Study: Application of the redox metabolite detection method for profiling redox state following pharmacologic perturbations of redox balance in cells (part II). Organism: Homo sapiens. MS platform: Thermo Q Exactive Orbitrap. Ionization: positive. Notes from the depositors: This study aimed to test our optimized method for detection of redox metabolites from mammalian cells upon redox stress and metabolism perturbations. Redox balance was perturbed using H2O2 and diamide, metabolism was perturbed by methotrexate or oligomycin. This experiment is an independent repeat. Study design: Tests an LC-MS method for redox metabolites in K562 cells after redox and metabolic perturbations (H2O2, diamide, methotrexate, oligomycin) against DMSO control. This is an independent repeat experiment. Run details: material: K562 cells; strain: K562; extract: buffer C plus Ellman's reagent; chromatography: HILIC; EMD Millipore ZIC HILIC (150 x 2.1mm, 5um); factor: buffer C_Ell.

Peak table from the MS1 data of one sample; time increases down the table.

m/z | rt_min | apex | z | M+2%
514.699 | 19.75 | 4.3e5 | 1 | 46
138.919 | 19.75 | 4.1e5 | - | -
638.699 | 19.75 | 3.6e5 | - | -
338.831 | 19.75 | 2.8e5 | - | -
676.654 | 19.75 | 2.8e5 | - | -
614.654 | 19.75 | 2.6e5 | - | -
478.742 | 19.75 | 2.6e5 | - | -
552.656 | 19.75 | 2.3e5 | - | -
454.697 | 19.75 | 2.2e5 | - | -
318.783 | 19.75 | 2.2e5 | - | -
640.697 | 19.75 | 2.0e5 | - | -
714.610 | 19.75 | 1.7e5 | 1 | -
554.653 | 19.75 | 1.7e5 | - | -
678.653 | 19.75 | 1.6e5 | - | -
254.864 | 19.75 | 1.6e5 | - | -
814.567 | 19.75 | 1.6e5 | 1 | 80
508.665 | 19.75 | 1.5e5 | - | -
172.919 | 19.75 | 1.4e5 | - | -
798.592 | 19.75 | 1.3e5 | - | -
654.609 | 19.75 | 1.3e5 | - | -
592.609 | 19.75 | 1.2e5 | - | -
698.636 | 19.75 | 1.2e5 | - | -
778.609 | 19.75 | 1.2e5 | - | -
754.565 | 19.75 | 1.1e5 | - | -
538.744 | 19.75 | 1.1e5 | - | -
736.593 | 19.75 | 9.8e4 | - | -
250.843 | 19.75 | 9.2e4 | - | -
340.829 | 19.75 | 8.7e4 | - | -
236.837 | 19.75 | 8.5e4 | - | -
212.851 | 19.75 | 8.3e4 | - | -
700.636 | 19.75 | 7.2e4 | - | -
690.565 | 19.75 | 7.2e4 | - | -
440.785 | 19.75 | 7.0e4 | - | -
174.896 | 19.75 | 6.6e4 | - | -
876.569 | 19.75 | 6.5e4 | - | -
854.520 | 19.75 | 6.2e4 | - | -
580.697 | 19.75 | 5.7e4 | - | -
332.788 | 19.75 | 5.7e4 | - | -
533.677 | 19.75 | 5.5e4 | - | -
178.865 | 19.75 | 5.3e4 | - | -
322.857 | 19.75 | 5.3e4 | - | -
238.875 | 19.75 | 5.1e4 | - | -
366.960 | 19.75 | 5.0e4 | - | -
456.695 | 19.75 | 5.0e4 | - | -
332.161 | 19.78 | 6.1e5 | 1 | 7
243.980 | 19.78 | 5.5e5 | - | -
452.699 | 19.78 | 3.9e5 | - | -
776.611 | 19.78 | 2.1e5 | - | -
232.040 | 19.78 | 1.9e5 | - | -
590.610 | 19.78 | 1.8e5 | - | -
616.653 | 19.78 | 1.6e5 | - | -
438.787 | 19.78 | 1.5e5 | - | -
752.566 | 19.78 | 1.2e5 | - | -
194.877 | 19.78 | 1.2e5 | - | -
510.663 | 19.78 | 9.1e4 | - | -
852.522 | 19.78 | 8.6e4 | - | -
336.810 | 19.78 | 8.3e4 | - | -
418.739 | 19.78 | 7.8e4 | - | -
914.524 | 19.78 | 7.2e4 | - | -
176.938 | 19.78 | 6.4e4 | - | -
646.653 | 19.78 | 6.3e4 | - | -
380.783 | 19.78 | 6.0e4 | - | -
900.547 | 19.78 | 5.9e4 | - | -
790.522 | 19.78 | 5.9e4 | - | -
228.885 | 19.78 | 5.8e4 | - | -
526.690 | 19.78 | 5.5e4 | - | -
421.173 | 19.78 | 5.4e4 | - | -
176.883 | 19.82 | 1.9e5 | - | -
716.609 | 19.82 | 1.4e5 | - | -
374.749 | 19.82 | 8.1e4 | - | -
534.676 | 19.82 | 6.9e4 | - | -
916.522 | 19.82 | 6.8e4 | - | -
696.631 | 19.82 | 6.4e4 | - | -
878.567 | 19.82 | 6.2e4 | - | -
898.550 | 19.82 | 6.1e4 | - | -
738.590 | 19.82 | 6.1e4 | - | -
780.610 | 19.82 | 5.9e4 | - | -
818.565 | 19.82 | 5.9e4 | - | -
692.564 | 19.82 | 5.9e4 | - | -
657.644 | 19.82 | 5.0e4 | - | -
756.563 | 19.82 | 4.9e4 | - | -
198.898 | 19.86 | 8.1e4 | - | -
176.886 | 19.86 | 6.4e4 | - | -
553.655 | 19.86 | 5.8e4 | - | -
198.923 | 19.89 | 2.5e5 | - | -
245.978 | 19.89 | 7.5e4 | - | -
707.624 | 19.89 | 5.7e4 | - | -
838.545 | 19.89 | 5.5e4 | - | -
222.108 | 19.93 | 8.3e4 | - | -
288.006 | 19.93 | 6.6e4 | - | -
774.547 | 19.93 | 5.3e4 | - | -
607.667 | 19.93 | 5.2e4 | - | -
688.644 | 19.93 | 5.0e4 | - | -
709.789 | 19.96 | 5.9e4 | - | -
418.755 | 20.04 | 5.1e4 | - | -
520.708 | 20.07 | 5.9e4 | - | -
478.715 | 20.07 | 5.7e4 | - | -
98.984 | 20.07 | 5.4e4 | - | -
482.751 | 20.11 | 7.9e4 | - | -
542.690 | 20.11 | 6.9e4 | - | -
544.752 | 20.11 | 5.6e4 | - | -
422.749 | 20.15 | 5.4e4 | - | -
709.933 | 20.15 | 5.3e4 | - | -
250.807 | 20.15 | 5.1e4 | - | -
282.839 | 20.18 | 4.7e5 | - | -
284.837 | 20.18 | 9.0e4 | - | -
460.744 | 20.18 | 7.8e4 | - | -
340.804 | 20.18 | 7.0e4 | - | -
376.802 | 20.18 | 5.6e4 | - | -
322.831 | 20.22 | 1.6e5 | - | -
404.777 | 20.22 | 9.1e4 | - | -
316.814 | 20.22 | 7.0e4 | - | -
526.716 | 20.22 | 6.0e4 | - | -
444.770 | 20.22 | 5.4e4 | - | -
238.891 | 20.26 | 9.2e4 | - | -
320.836 | 20.26 | 7.5e4 | - | -
291.639 | 20.26 | 7.4e4 | - | -
388.803 | 20.26 | 7.1e4 | - | -
234.833 | 20.26 | 5.3e4 | - | -
360.829 | 20.26 | 5.1e4 | - | -
144.927 | 20.29 | 9.2e5 | - | -
340.832 | 20.29 | 4.9e4 | - | -
200.894 | 20.33 | 2.2e5 | - | -
266.865 | 20.37 | 3.4e5 | - | -
184.920 | 20.37 | 1.6e5 | - | -
156.945 | 20.37 | 1.4e5 | - | -
234.869 | 20.37 | 1.1e5 | - | -
196.878 | 20.37 | 9.8e4 | - | -
178.903 | 20.37 | 9.7e4 | - | -
300.841 | 20.37 | 8.5e4 | - | -
218.860 | 20.37 | 8.1e4 | 3 | -
234.922 | 20.37 | 7.8e4 | - | -
212.912 | 20.37 | 7.5e4 | - | -
304.862 | 20.37 | 6.4e4 | - | -
268.863 | 20.37 | 5.0e4 | - | -
202.917 | 20.37 | 4.9e4 | - | -
258.852 | 20.37 | 4.9e4 | - | -
250.891 | 20.40 | 1.8e5 | - | -
306.857 | 20.40 | 1.3e5 | - | -
146.925 | 20.40 | 9.2e4 | - | -
222.917 | 20.40 | 7.6e4 | - | -
709.790 | 20.48 | 5.7e4 | - | -
710.220 | 20.66 | 5.2e4 | - | -
